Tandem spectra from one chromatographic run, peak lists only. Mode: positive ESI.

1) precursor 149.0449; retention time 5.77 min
mz,intensity
149.045,71
121.029,94
93.037,58
91.058,100
75.026,23
73.047,54
65.039,32

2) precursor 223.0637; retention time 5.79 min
mz,intensity
223.064,21
219.855,100
215.936,17
93.875,13
93.054,16
91.058,39

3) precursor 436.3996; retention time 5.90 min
mz,intensity
303.326,8
74.097,100
70.907,6
57.070,10

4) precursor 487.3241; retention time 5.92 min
mz,intensity
487.321,100
429.319,16
303.319,7
287.013,3
252.821,3
217.892,22
217.865,15

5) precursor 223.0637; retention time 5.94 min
mz,intensity
223.063,29
219.040,54
219.014,100
166.870,22
149.023,43
119.110,24
95.011,25
91.058,46
86.044,21

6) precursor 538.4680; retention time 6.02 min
mz,intensity
506.955,8
303.328,11
227.889,7
74.097,100
57.071,9

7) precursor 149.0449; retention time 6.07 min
mz,intensity
149.045,74
121.029,63
111.045,29
91.058,100
73.047,56

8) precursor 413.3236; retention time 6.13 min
mz,intensity
303.327,27
241.848,13
217.837,100
217.811,69
140.078,16
137.110,15
82.946,19

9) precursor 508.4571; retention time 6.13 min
mz,intensity
303.347,5
206.765,3
176.097,4
124.028,4
111.040,3
74.097,100
57.071,15
53.944,3

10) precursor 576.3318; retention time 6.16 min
mz,intensity
383.258,3
303.328,5
263.127,7
229.863,2
135.081,4
133.065,15
119.086,100
111.045,2
88.871,2
83.050,3
60.994,2

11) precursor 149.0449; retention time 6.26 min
mz,intensity
121.028,100
91.058,84
75.010,45

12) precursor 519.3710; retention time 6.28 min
mz,intensity
474.310,11
418.250,41
362.188,100
355.731,3
306.126,52
303.322,6
250.063,28
170.108,2
84.065,3
72.082,2
57.071,6

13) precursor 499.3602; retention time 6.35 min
mz,intensity
499.361,100
303.323,11
217.849,60
210.948,6
74.097,6
56.001,6

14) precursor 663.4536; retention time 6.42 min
mz,intensity
607.400,12
551.328,39
495.266,100
439.203,54
383.141,45
327.078,38
323.876,3
303.322,3
198.922,3
125.966,3
99.958,2
80.001,2
57.071,20
55.028,4

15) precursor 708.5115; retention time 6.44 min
mz,intensity
663.447,9
607.394,37
551.329,59
551.243,3
495.266,100
439.204,62
383.140,43
344.812,3
327.078,23
303.331,3
220.114,18
119.941,2
74.097,9
57.071,15
55.028,4

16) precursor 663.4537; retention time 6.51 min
mz,intensity
607.392,8
551.328,40
495.266,100
439.204,68
383.141,50
327.078,42
251.047,4
57.071,27
55.028,4

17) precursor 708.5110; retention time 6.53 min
mz,intensity
663.451,7
607.393,43
607.298,3
551.329,68
495.348,2
495.266,100
439.204,63
383.140,40
327.078,24
220.123,9
220.097,8
74.097,5
57.071,16
55.028,4

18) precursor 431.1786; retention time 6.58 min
mz,intensity
431.179,100
358.853,5
232.281,5
224.262,11
224.237,12

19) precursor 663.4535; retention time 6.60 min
mz,intensity
607.389,8
580.023,6
551.328,33
514.900,5
495.266,100
439.204,53
383.140,50
327.079,38
303.333,11
70.080,4
57.071,25

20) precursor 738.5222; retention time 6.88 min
mz,intensity
720.567,4
647.423,10
591.353,8
535.291,10
479.238,6
303.323,13
74.097,100
57.071,11

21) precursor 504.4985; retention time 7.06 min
mz,intensity
303.321,7
295.346,5
74.097,100
57.071,11

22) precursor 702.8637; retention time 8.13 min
mz,intensity
362.925,5
303.350,3
303.310,3
294.937,2
226.952,100
158.964,68
120.966,4
90.977,77

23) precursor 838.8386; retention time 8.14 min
mz,intensity
720.183,3
430.916,4
362.927,18
303.314,5
294.939,5
226.952,100
158.964,56
143.176,3
133.978,3
90.977,48
67.935,2

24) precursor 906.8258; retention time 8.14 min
mz,intensity
720.193,3
479.021,3
430.913,9
362.925,20
318.954,3
303.344,5
303.310,3
294.939,3
226.952,100
201.890,2
158.964,59
124.107,3
90.977,49

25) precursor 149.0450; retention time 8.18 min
mz,intensity
149.045,38
121.029,36
93.037,38
91.058,100
75.027,31
73.047,48
58.082,21
57.917,23

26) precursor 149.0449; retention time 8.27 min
mz,intensity
149.045,49
121.040,14
121.029,31
93.037,35
91.058,100
75.027,23
74.031,12
73.047,41

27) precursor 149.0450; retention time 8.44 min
mz,intensity
149.045,56
131.974,15
121.029,32
115.970,19
113.964,17
107.906,14
93.037,49
91.058,100
75.027,19
73.047,32
72.938,15
65.039,17

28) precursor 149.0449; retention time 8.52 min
mz,intensity
149.045,55
143.928,26
138.986,13
131.974,31
121.029,47
120.003,13
115.970,36
113.964,26
107.906,38
93.037,61
91.058,100
75.027,36
73.047,52
72.938,26

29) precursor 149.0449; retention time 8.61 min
mz,intensity
149.044,61
143.927,20
139.982,14
138.986,18
131.974,25
125.917,27
121.029,41
115.970,37
113.964,12
107.906,39
93.037,39
91.058,100
79.949,12
75.027,25
73.047,40
72.938,16

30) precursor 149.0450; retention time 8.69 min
mz,intensity
149.045,48
143.928,26
138.986,24
125.917,15
121.029,31
116.966,17
115.970,41
107.906,33
93.037,46
91.058,100
90.933,10
79.950,13
76.917,11
75.027,32
73.047,58
65.039,18

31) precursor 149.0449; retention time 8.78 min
mz,intensity
149.045,52
143.927,22
143.004,10
138.986,14
125.917,14
121.029,35
116.966,22
115.970,39
107.906,22
97.011,9
93.037,46
91.058,100
75.027,32
73.047,45

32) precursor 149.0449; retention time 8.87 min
mz,intensity
149.045,50
143.927,21
138.986,10
121.039,9
121.029,25
116.967,10
115.970,28
107.906,16
93.037,47
91.058,100
75.027,33
73.047,49

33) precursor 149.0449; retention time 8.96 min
mz,intensity
149.045,58
143.927,13
138.986,18
121.029,24
115.970,31
107.906,18
93.037,48
91.058,100
75.027,35
73.047,43

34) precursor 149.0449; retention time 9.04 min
mz,intensity
149.045,59
143.977,10
143.927,23
138.986,19
131.032,12
121.028,24
119.860,11
116.967,19
115.970,33
107.906,30
93.037,41
91.058,100
75.027,33
73.047,52
65.039,11

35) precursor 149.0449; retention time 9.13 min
mz,intensity
149.044,54
143.927,14
138.986,15
133.930,10
125.917,12
121.029,21
116.966,18
115.970,34
107.906,30
93.037,58
91.058,100
79.949,11
75.027,33
73.047,52

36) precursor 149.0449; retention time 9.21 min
mz,intensity
149.045,59
143.927,18
138.986,12
121.029,26
118.047,10
116.966,12
115.970,32
107.907,18
94.964,10
93.037,40
92.893,10
91.058,100
79.949,12
75.027,30
73.047,44

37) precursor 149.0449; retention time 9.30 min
mz,intensity
149.045,56
138.987,18
121.029,22
116.966,14
115.970,39
107.906,12
93.038,52
91.058,100
75.027,21
73.047,49

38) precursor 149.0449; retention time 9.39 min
mz,intensity
149.045,69
143.927,16
121.039,11
121.029,16
116.966,18
115.970,42
107.906,17
93.037,56
91.058,100
79.949,11
75.027,40
73.047,47

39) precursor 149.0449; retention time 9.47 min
mz,intensity
149.045,60
138.986,19
133.015,9
125.916,11
121.028,24
116.967,18
115.970,26
107.907,16
93.037,54
91.058,100
75.027,24
73.047,48
52.985,7

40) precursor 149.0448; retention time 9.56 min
mz,intensity
149.045,53
143.927,10
138.986,13
136.000,8
121.040,9
121.029,18
115.970,18
93.037,31
91.058,100
75.027,26
73.048,47

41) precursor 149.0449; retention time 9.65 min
mz,intensity
149.045,50
121.029,20
117.150,9
115.970,18
93.037,60
91.058,100
75.027,25
73.047,40
65.039,9

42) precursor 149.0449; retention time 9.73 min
mz,intensity
149.045,50
138.987,8
133.014,10
121.029,14
115.970,15
93.037,50
91.058,100
75.027,31
73.047,45
54.916,6

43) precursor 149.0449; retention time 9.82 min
mz,intensity
149.045,41
138.986,13
121.028,25
116.966,12
115.970,18
100.003,7
96.135,7
93.038,42
91.058,100
84.894,8
75.027,30
73.047,49

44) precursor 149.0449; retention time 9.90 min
mz,intensity
149.044,57
138.986,12
121.038,9
121.028,26
116.966,19
115.970,26
107.906,9
93.037,51
91.058,100
79.949,10
75.027,24
73.047,45
65.039,9
57.991,8

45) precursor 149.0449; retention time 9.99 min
mz,intensity
149.045,83
140.178,11
138.986,15
121.029,33
116.967,19
115.970,35
93.037,52
91.058,100
85.972,11
75.027,28
73.048,42
65.039,11

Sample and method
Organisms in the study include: Botrytis cinerea, Bacillus subtilis
Mass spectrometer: Q Exactive HF
Run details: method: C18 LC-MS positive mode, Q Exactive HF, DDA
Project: Botrytis-Bacillus - Interaction
